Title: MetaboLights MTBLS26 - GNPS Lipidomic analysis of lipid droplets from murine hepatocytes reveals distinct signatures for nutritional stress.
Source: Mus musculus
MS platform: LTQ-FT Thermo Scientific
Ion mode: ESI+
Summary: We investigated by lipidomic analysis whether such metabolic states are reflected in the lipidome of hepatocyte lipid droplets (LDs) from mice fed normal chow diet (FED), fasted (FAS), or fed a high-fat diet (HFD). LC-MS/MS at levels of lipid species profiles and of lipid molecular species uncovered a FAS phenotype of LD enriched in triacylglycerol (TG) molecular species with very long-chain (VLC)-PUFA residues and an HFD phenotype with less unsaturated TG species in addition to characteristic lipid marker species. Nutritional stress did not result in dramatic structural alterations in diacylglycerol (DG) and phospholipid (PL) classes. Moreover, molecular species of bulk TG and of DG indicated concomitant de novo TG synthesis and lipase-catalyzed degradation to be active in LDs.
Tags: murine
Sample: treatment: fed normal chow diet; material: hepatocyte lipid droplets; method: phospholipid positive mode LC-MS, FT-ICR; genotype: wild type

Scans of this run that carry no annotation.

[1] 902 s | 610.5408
m/z	rel. int.
221.0961	5
267.1688	8
280.9193	11
283.3311	11
313.2877	34
328.3705	5
337.2198	23
355.0756	100
465.5304	4
466.3669	12
575.5930	38
592.5496	41
593.4619	17

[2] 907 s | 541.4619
m/z	rel. int.
159.0979	15
173.1888	6
175.1122	13
177.1612	7
185.0664	7
187.1072	6
197.0581	10
201.0001	8
211.1555	17
213.2537	6
215.0551	78
227.1603	6
229.2520	8
255.2377	6
267.1538	100
285.1700	91
303.2922	8
523.3536	29

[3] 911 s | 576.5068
m/z	rel. int.
135.0220	22
148.9774	30
163.0055	25
175.0098	25
177.0839	19
237.0939	25
239.0604	32
245.2155	33
246.1495	20
263.1316	74
264.2000	50
265.2279	28
313.2539	51
314.2178	54
319.1780	100
320.2259	74
501.4837	19
502.4220	29

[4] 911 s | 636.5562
m/z	rel. int.
307.3375	7
337.1981	27
339.2870	24
601.4393	100
617.6450	6
618.5117	5
619.5089	80

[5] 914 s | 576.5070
m/z	rel. int.
135.0140	19
149.0141	20
161.0301	17
163.0286	27
175.0550	22
237.1552	19
239.0478	26
245.1341	30
246.1297	22
263.1604	72
264.1708	43
265.1858	21
266.2311	14
313.2230	61
314.2205	38
319.1917	100
320.2020	76
502.4205	29

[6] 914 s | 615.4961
m/z	rel. int.
283.2758	6
303.2182	35
311.3784	6
313.3118	25
327.3205	14
328.3395	6
333.1721	11
335.2093	17
337.2907	22
339.3222	5
342.1670	5
359.2399	100
361.1683	7
439.1530	5
453.3817	26
454.3381	16
597.2440	28
598.3392	13

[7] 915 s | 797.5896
m/z	rel. int.
183.9948	100
185.0968	16
341.3840	4
616.4938	7
617.5262	9
627.4069	10
628.4586	61
635.6302	5
656.4349	30
738.4682	4

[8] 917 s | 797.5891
m/z	rel. int.
183.9682	100
185.0797	12
617.5554	10
627.5760	7
628.4081	44
656.4578	14
673.5189	6
738.5167	4

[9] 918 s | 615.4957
m/z	rel. int.
303.1262	35
313.3679	22
327.3118	14
328.3459	4
335.2889	25
337.1494	23
341.2015	7
342.3110	6
359.2112	100
361.3559	8
439.3351	5
453.3466	27
454.3222	13
597.1393	26
598.4942	5

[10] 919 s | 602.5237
m/z	rel. int.
149.0565	26
163.0834	30
175.0433	25
245.1803	38
263.1437	81
264.2083	48
265.2563	82
266.1901	32
319.2338	100
320.2169	51
337.2343	26
339.2311	58
440.3630	36
441.2855	25
527.4163	49
528.4122	37
545.4413	34
546.4099	32

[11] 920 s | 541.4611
m/z	rel. int.
133.0998	12
145.1427	9
159.0558	17
171.1363	7
173.1618	14
175.1257	18
177.1485	7
185.1458	8
187.1333	13
197.1750	8
211.1987	14
215.1774	98
243.2085	10
255.2302	7
267.1519	100
285.1321	92
303.3344	8
523.4371	41

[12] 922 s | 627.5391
m/z	rel. int.
327.2057	28
328.1813	10
341.2566	21
465.3272	100
466.3119	62
609.3112	10
610.3350	7

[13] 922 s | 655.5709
m/z	rel. int.
203.1338	23
215.1623	15
297.2639	17
327.2418	20
341.3409	48
343.2093	16
355.2942	39
356.3023	29
357.3235	22
369.2952	81
371.3790	44
464.4133	31
465.3474	81
492.4789	28
493.3798	100
511.4182	43
636.5508	22
637.4424	46

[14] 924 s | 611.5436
m/z	rel. int.
221.0331	7
267.0955	7
267.9770	7
269.3126	7
283.2351	7
305.2233	12
307.3741	47
313.2527	20
337.2291	7
338.3058	7
354.9992	88
356.0206	100
416.1602	6
519.6518	16
537.5869	6
576.4407	27
593.4836	37
594.3635	8

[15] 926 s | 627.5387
m/z	rel. int.
327.1888	28
328.1844	9
341.2544	18
465.3177	100
466.3204	59
609.4406	9
610.3903	6

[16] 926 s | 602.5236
m/z	rel. int.
149.0281	24
163.0232	22
175.0796	22
245.1439	33
247.1862	23
263.1623	58
264.1729	30
265.1562	75
266.1658	19
319.2155	100
320.2380	25
337.2278	19
339.2271	52
440.3138	26
441.3327	22
527.4335	32
528.4686	26
545.4227	32

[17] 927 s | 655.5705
m/z	rel. int.
185.0561	19
201.1619	14
203.1504	17
311.3517	16
327.2072	15
341.3908	29
355.2064	49
356.3181	36
357.3547	33
369.2671	87
371.2968	39
387.3379	15
464.3280	46
465.3719	100
492.3585	48
493.3613	88
511.3000	26
637.5804	34

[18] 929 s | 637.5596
m/z	rel. int.
305.1706	4
310.3238	8
337.3164	19
338.2571	17
339.2449	23
340.3733	12
549.4993	5
591.5832	6
601.4681	6
602.4652	100
618.6962	14
619.5009	28
620.4763	62

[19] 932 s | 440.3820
m/z	rel. int.
108.9688	48
110.0010	11
111.0457	7
122.9758	29
123.9792	8
124.9920	9
126.9526	100
127.9632	29
137.0061	16
137.9816	5
150.9842	8
152.0087	4
165.0509	7
221.1375	7
222.1038	4
239.0461	62
240.0511	47

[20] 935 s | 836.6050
m/z	rel. int.
448.5014	8
484.4199	19
506.4875	12
524.5090	12
525.4514	21
550.1764	16
551.4199	23
552.2396	24
651.4836	65
694.6080	41
738.5738	29
747.5181	13
748.5179	100
749.5220	64
775.3716	10
776.4698	37
817.7714	10
818.6292	12

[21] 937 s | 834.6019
m/z	rel. int.
506.4045	5
524.3094	11
550.4559	15
568.1617	5
649.4715	5
650.4747	6
651.3853	6
693.5270	27
747.4546	36
773.2584	10
774.3541	100
775.3633	28

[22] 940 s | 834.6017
m/z	rel. int.
506.2104	7
524.3833	11
550.2723	14
649.4384	4
650.5403	17
651.5670	5
693.6543	30
747.4674	46
773.4257	7
774.4112	100
775.3375	27

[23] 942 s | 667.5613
m/z	rel. int.
283.3231	10
309.2678	52
327.1960	77
329.2368	25
339.2731	19
341.3546	25
359.4068	14
367.3233	22
368.4440	23
369.3581	14
370.4430	10
383.3076	100
385.1855	28
387.2292	13
411.4710	33
439.3207	14
648.6606	83
649.6328	57

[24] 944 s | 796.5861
m/z	rel. int.
184.0042	100
264.2774	10
604.4459	5
616.4434	20
627.4862	18
634.5671	17
655.6147	18
737.4409	8
753.2707	5

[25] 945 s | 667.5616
m/z	rel. int.
283.2172	23
309.2679	20
311.0721	36
311.8741	27
327.2741	86
339.3136	20
355.1810	28
363.2994	15
369.3210	17
370.4113	15
383.2873	79
385.1324	57
387.1228	15
411.2829	27
464.5465	15
607.4215	22
648.6188	100
649.5845	81

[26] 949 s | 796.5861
m/z	rel. int.
183.9835	100
264.2409	14
616.5521	67
618.6144	4
627.5685	20
634.6492	22
655.5085	11
676.4079	5

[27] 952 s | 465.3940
m/z	rel. int.
108.9410	12
120.9660	15
122.9816	5
126.9499	32
135.0131	18
136.9970	4
149.0078	12
151.0178	7
163.0096	7
165.0670	5
201.0574	6
247.1701	24
265.1931	100
321.2465	11
391.2742	8

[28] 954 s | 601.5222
m/z	rel. int.
245.1521	6
263.1558	10
265.2014	13
319.1617	14
327.2262	40
328.1955	24
337.1889	5
339.2582	12
439.3019	84
440.3000	100
509.4640	4
527.4351	7
545.4342	7

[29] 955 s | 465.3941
m/z	rel. int.
108.9579	12
120.9739	13
122.9627	7
126.9874	35
134.9594	17
137.0947	5
149.0047	14
150.9805	5
163.0228	7
164.9975	6
201.0762	8
247.1760	29
265.1706	100
321.2004	13
391.2724	7

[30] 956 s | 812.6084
m/z	rel. int.
183.9799	100
184.9610	22
186.1248	9
207.8976	14
605.5783	9
627.4830	8
632.5615	5
714.4851	5
725.5191	9

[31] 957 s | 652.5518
m/z	rel. int.
263.1299	6
327.2870	6
355.2104	62
463.3264	78
491.3331	100
635.3582	7

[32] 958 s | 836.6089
m/z	rel. int.
311.2768	21
484.4171	15
506.5739	9
507.4037	12
525.3714	16
550.1562	10
551.1999	16
552.3705	11
651.4449	100
694.6044	24
695.6890	12
738.5187	14
748.3857	54
749.5218	63
776.4254	49
777.4399	23
818.2178	11
819.0121	9

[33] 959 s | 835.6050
m/z	rel. int.
506.4198	13
524.3815	13
550.3001	12
551.3145	7
651.3884	15
693.4742	32
694.4951	8
747.5299	57
748.4878	46
774.3458	10
775.3242	100
776.4987	19

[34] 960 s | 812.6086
m/z	rel. int.
183.9634	100
184.9728	24
185.9588	7
207.9228	15
605.6013	7
627.5602	9
714.5129	5
725.3867	12

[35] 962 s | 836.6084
m/z	rel. int.
484.3960	15
506.3613	8
524.4696	16
533.4417	5
551.3705	15
552.5487	10
570.5396	6
651.3524	100
652.6921	15
694.4811	30
738.6360	10
748.8405	43
749.5604	60
775.4055	7
776.4417	71
777.4683	17
817.6219	13
818.5145	8

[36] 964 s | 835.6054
m/z	rel. int.
507.5157	4
524.3265	15
550.3822	17
551.4852	8
575.4090	4
650.5117	4
651.6500	11
652.4689	10
672.6850	5
693.5540	33
694.6263	13
736.4937	5
747.4983	31
748.4268	59
774.4525	15
775.4397	100
776.4255	38
817.1450	5

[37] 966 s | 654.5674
m/z	rel. int.
327.3089	6
355.2030	54
356.2121	25
357.2873	8
463.3110	10
464.3221	34
465.3034	83
491.3118	8
492.3628	36
493.3458	100
636.5330	13
637.5005	15

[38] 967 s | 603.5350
m/z	rel. int.
148.9996	11
150.9925	5
163.0438	9
177.1206	6
191.0424	4
245.1829	4
247.1512	26
262.1242	10
263.1194	9
264.2491	21
265.1886	100
319.2310	11
321.1931	15
339.2433	28
341.2675	8
529.4072	18
584.3033	8
585.5002	5

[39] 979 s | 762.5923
m/z	rel. int.
183.9881	100
184.9868	27
186.0455	12

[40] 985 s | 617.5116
m/z	rel. int.
250.1988	7
262.2361	9
263.1216	8
264.2812	56
265.2188	16
279.2550	9
305.1919	19
313.3080	25
335.2834	22
339.3049	30
361.1681	100
598.4819	13
599.3802	24

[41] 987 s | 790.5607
m/z	rel. int.
183.9703	5
441.2421	6
443.2634	5
506.2604	22
508.3823	7
605.4535	100
747.5245	18

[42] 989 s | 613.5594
m/z	rel. int.
175.1395	5
229.1759	8
262.2229	5
264.3303	100
265.2055	30
269.3221	7
270.9556	5
327.3907	27
356.0866	17
357.0800	40
423.2326	5
427.4570	7
446.0455	5
454.4026	7
578.7714	5
595.4971	11
596.3184	5

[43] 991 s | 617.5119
m/z	rel. int.
247.2589	4
250.2721	7
262.2295	10
264.2331	43
265.2895	16
279.3083	4
305.1631	21
313.2117	24
335.2928	27
339.2531	27
361.1993	100
598.5977	12
599.6238	15

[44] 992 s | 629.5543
m/z	rel. int.
262.2685	10
263.1464	8
264.1942	30
265.1926	9
293.3230	8
319.2181	8
327.1466	31
328.2177	15
341.2919	20
342.2457	20
355.1573	12
439.3438	18
440.4326	13
467.3289	100
468.3701	90
573.5416	8
610.5742	8
611.4480	8

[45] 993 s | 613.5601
m/z	rel. int.
240.9453	9
265.1943	35
282.3529	20
327.3354	100
334.9119	15
355.1410	14
356.0508	35
357.1358	17
358.1859	43
381.3717	14
428.4080	22
439.3214	8
446.3655	15
501.4006	9
503.6808	8
544.9547	12
583.0458	8
595.6479	55

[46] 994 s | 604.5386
m/z	rel. int.
149.0183	12
151.0100	5
163.0273	8
247.1756	28
248.2058	6
263.1568	8
264.1967	17
265.2044	100
266.1981	20
319.2017	9
321.2116	15
322.2213	4
339.1965	22
340.2747	7
341.3641	5
529.4550	13
530.5285	7
586.4354	6

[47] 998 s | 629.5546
m/z	rel. int.
262.2375	18
263.2521	14
264.2127	69
293.2751	16
319.2227	17
327.2083	28
328.1920	15
341.2853	23
342.2578	19
347.2439	12
355.3121	13
439.3033	13
440.3156	15
467.3580	81
468.3655	100
555.5377	14
610.5658	11
611.4730	13

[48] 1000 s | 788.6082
m/z	rel. int.
183.9943	100
184.9498	26
185.9850	11
603.5332	7

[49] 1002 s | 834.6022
m/z	rel. int.
650.5492	7
651.4042	12
671.7015	5
693.4315	63
747.4908	63
773.3489	5
774.3407	49
775.3559	100

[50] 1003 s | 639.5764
m/z	rel. int.
283.3187	52
301.2835	13
307.3792	100
312.2718	9
313.2524	20
315.2358	9
327.1690	11
339.3067	10
341.2428	12
383.2013	7
421.3863	9
579.4493	10
593.3613	7
604.6666	14
620.3056	20
620.8141	14
621.6930	59
622.5856	10

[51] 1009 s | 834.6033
m/z	rel. int.
649.5085	5
650.4026	6
651.5321	15
653.6518	5
671.4764	6
672.7009	8
693.5075	51
746.9613	5
747.5794	59
774.4230	54
775.3439	100
834.5970	43

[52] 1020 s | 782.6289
m/z	rel. int.
599.4714	15
602.5383	13
620.4628	10
723.2715	100

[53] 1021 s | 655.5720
m/z	rel. int.
215.2533	17
283.2354	10
319.3135	13
327.0976	10
341.3318	12
355.1447	46
356.2732	34
369.4335	28
371.3077	10
373.3418	15
465.4014	91
466.3105	68
493.3126	96
494.4268	100
563.4996	21
636.6006	63
637.4727	23
638.5087	39

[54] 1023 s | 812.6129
m/z	rel. int.
183.9824	100
184.9161	15
186.0621	5
207.9737	7
631.4944	20
649.4420	11
725.3056	5

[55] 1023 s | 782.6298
m/z	rel. int.
599.4271	18
602.4210	36
620.5387	17
723.3464	100

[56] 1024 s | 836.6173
m/z	rel. int.
341.2722	4
484.3979	13
651.4216	100
656.5519	14
674.6465	13
695.4889	5
738.5089	9
748.5649	4
749.5323	11
776.5886	9
777.4646	8
818.6796	7

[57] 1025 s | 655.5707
m/z	rel. int.
195.1264	6
215.1757	5
341.3750	15
355.2018	46
356.2954	13
369.4128	19
371.3444	13
375.3326	7
465.3582	87
466.4262	45
493.3684	100
494.4603	55
563.4852	17
581.5620	13
599.6367	18
636.6064	64
637.6224	37
638.5332	10

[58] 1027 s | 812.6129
m/z	rel. int.
183.9606	100
185.0117	13
208.0502	5
630.5310	4
631.4873	25
632.5040	8
649.5474	9

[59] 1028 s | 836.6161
m/z	rel. int.
484.3356	14
651.3834	100
656.4853	13
674.6401	12
749.6230	5
776.5032	8
777.4287	9
818.8824	5

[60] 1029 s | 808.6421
m/z	rel. int.
625.4779	22
628.5836	20
646.5106	9
749.4727	100

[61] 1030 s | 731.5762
m/z	rel. int.
184.0564	9
339.2290	14
340.3333	15
364.2010	26
365.2111	26
367.3040	4
392.2548	100
393.2417	75
713.6130	20

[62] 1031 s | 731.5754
m/z	rel. int.
184.0181	21
267.2257	4
294.3579	12
339.3012	14
340.2808	13
364.2636	31
365.2359	32
367.3771	7
368.3499	7
392.2560	99
393.2216	100
475.4880	6
713.4518	30

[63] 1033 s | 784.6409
m/z	rel. int.
184.1077	24
200.9903	6
312.1352	7
437.3303	7
438.3304	18
439.3968	59
463.3991	100
487.2239	10
501.3765	5
511.3731	13
601.6003	10
602.5397	6
604.7800	7
623.2845	44
724.4747	11
725.4081	79
749.6741	9
767.5582	65

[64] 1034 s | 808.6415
m/z	rel. int.
625.4955	15
628.5919	12
646.6340	6
749.4030	100

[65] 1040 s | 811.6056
m/z	rel. int.
183.9805	100
184.8885	15
265.2585	5
465.1519	4
630.4357	45
631.4607	39
632.6345	8
648.4650	17
649.5295	19
751.4742	7
752.3874	10
793.7213	6
794.6519	4

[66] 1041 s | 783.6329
m/z	rel. int.
201.1138	7
238.0950	4
293.2149	12
294.1974	12
311.2838	14
437.2825	57
438.4568	65
462.3913	15
463.5597	6
464.4943	8
511.5190	5
512.3425	6
600.6639	17
603.4823	10
622.4087	28
723.6573	6
724.4684	100
766.6460	60

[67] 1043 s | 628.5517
m/z	rel. int.
327.2049	26
341.2461	16
342.3937	5
355.2812	9
439.3819	13
467.3258	100

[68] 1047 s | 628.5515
m/z	rel. int.
264.3149	21
327.3232	7
335.1382	5
341.2448	68
342.2758	100
355.4046	6
430.5029	5
467.3685	77
559.7675	7
568.0461	6
610.7212	9
611.4111	10

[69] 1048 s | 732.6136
m/z	rel. int.
261.1449	6
287.1590	7
341.4036	4
365.4048	12
393.3784	9
437.3149	34
439.4939	4
461.4996	26
476.3211	5
487.6736	5
571.4268	44
614.5023	4
615.5886	10
631.4075	7
697.5250	5
715.6157	100

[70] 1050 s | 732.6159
m/z	rel. int.
243.2316	8
391.8601	10
393.3162	8
435.3196	13
437.3303	40
459.3838	14
461.4090	26
463.4546	4
465.4101	10
545.5455	5
571.5793	88
591.5906	8
602.4073	10
697.4955	26
715.4753	100

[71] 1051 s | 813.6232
m/z	rel. int.
183.9594	100
184.9902	12
207.9400	6
485.3117	15
509.2815	22
533.2789	20
631.6272	5
632.5594	16
650.5945	7
669.3935	39
726.3724	4

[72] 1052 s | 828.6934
m/z	rel. int.
223.8697	17
252.2853	14
283.2335	11
478.2617	14
490.4026	11
504.2879	37
543.6293	14
546.3112	33
572.4492	22
621.5417	14
666.5013	14
741.5123	39
746.6887	13
769.5280	100
782.4731	12
785.4745	26
793.5870	11
811.7817	11

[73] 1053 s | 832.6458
m/z	rel. int.
201.0424	12
269.2468	7
283.3335	5
287.2752	5
293.2597	5
311.2293	7
354.9495	11
487.3050	46
511.2909	41
513.4380	4
649.4675	9
671.4353	12
745.5876	5
773.3947	100
814.7678	4
815.5198	22

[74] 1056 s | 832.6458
m/z	rel. int.
201.1151	16
267.1306	5
269.2486	9
281.1123	7
293.1701	7
311.2857	7
355.0344	11
487.2791	58
489.2862	4
511.3376	54
649.5294	16
671.5017	12
745.5853	5
772.8718	7
773.4309	100
815.5022	29
